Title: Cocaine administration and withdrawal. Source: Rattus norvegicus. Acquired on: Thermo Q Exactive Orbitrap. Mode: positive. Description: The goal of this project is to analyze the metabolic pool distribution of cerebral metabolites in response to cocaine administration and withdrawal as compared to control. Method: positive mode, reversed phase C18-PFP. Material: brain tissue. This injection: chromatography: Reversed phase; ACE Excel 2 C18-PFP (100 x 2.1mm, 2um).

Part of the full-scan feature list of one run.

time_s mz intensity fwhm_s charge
91 227.0 3.2e4 3 -
91 399.1 1.2e5 2 -
91 89.3 1.0e5 3 -
91 302.9 4.7e4 2 -
91 86.3 1.2e5 2 -
91 299.3 3.0e4 4 -
91 723.2 2.7e4 2 -
92 262.1 1.2e5 2 -
92 191.9 7.7e4 3 -
92 194.6 5.4e4 3 -
92 224.0 5.0e4 13 -
92 380.0 3.8e4 3 -
92 561.9 3.0e4 2 1
92 510.1 7.0e4 2 -
92 257.2 6.8e4 3 -
92 255.3 6.1e4 3 -
92 397.2 3.7e4 3 -
92 391.0 3.5e4 2 -
92 438.1 3.4e4 3 -
92 256.2 3.4e4 3 -
92 553.6 3.2e4 3 -
92 383.0 2.9e4 2 -
93 255.6 9.1e4 2 -
93 275.3 3.2e4 3 -
93 415.5 2.7e4 3 -
93 405.4 5.7e4 2 1
93 540.1 3.5e4 2 -
93 203.1 2.9e4 2 -
93 586.6 2.6e4 2 -
94 241.2 3.6e4 3 -
94 317.0 3.5e4 2 -
94 281.1 2.9e4 2 1
94 236.2 2.7e4 2 -
94 253.0 6.4e4 2 1
94 140.1 5.6e4 2 -
94 110.2 5.1e4 13 -
95 271.1 7.9e4 2 1
95 283.9 5.9e4 2 -
95 318.1 3.5e4 2 -
95 292.8 3.0e4 2 -
